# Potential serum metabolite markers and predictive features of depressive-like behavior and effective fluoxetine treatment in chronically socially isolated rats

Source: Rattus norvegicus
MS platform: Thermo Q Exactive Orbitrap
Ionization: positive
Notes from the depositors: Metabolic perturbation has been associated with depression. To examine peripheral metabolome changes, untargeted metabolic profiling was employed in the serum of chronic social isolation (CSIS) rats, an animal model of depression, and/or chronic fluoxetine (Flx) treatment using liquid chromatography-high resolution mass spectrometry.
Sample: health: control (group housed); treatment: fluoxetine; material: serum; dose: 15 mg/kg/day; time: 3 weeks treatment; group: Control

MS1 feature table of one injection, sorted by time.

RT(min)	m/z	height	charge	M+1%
5.64	182.0479	7.7e4	-	-
5.64	250.0375	6.7e4	-	-
5.64	263.0868	6.4e4	-	-
5.64	222.1846	4.9e4	-	-
5.64	240.1952	3.9e4	-	-
5.64	263.9932	3.7e4	-	-
5.64	280.0477	3.6e4	-	-
5.64	226.1797	3.1e4	-	-
5.69	60.0446	6.6e5	-	-
5.69	233.1127	5.6e5	1	10
5.69	123.0914	5.3e5	-	-
5.69	111.0915	1.4e5	-	-
5.69	450.3572	9.4e4	1	36
5.69	152.1068	5.9e4	-	-
5.69	442.3878	4.1e4	-	-
5.69	440.3721	4.0e4	-	-
5.69	175.0711	3.1e4	-	-
5.69	134.0264	2.6e4	-	-
5.69	126.0547	2.2e4	-	-
5.75	163.0862	7.6e5	-	-
5.75	116.0704	5.8e5	-	-
5.75	200.1642	3.0e5	1	13
5.75	452.3723	2.9e5	-	-
5.75	84.0806	2.8e5	-	-
5.75	146.0598	1.9e5	-	-
5.75	177.1383	1.4e5	-	-
5.75	480.2764	7.6e4	1	33
5.75	212.1487	4.7e4	-	-
5.75	446.3246	4.0e4	-	-
5.75	168.1227	3.2e4	-	-
5.75	251.1848	3.2e4	-	-
5.75	334.2943	3.2e4	-	-
5.75	538.2792	3.1e4	-	-
5.75	263.1019	2.9e4	-	-
5.75	184.1077	2.9e4	-	-
5.75	112.0755	2.2e4	-	-
5.81	191.0771	1.5e6	1	6
5.81	210.0757	1.3e6	1	10
5.81	213.0590	5.8e5	-	-
5.81	414.3567	5.3e5	1	28
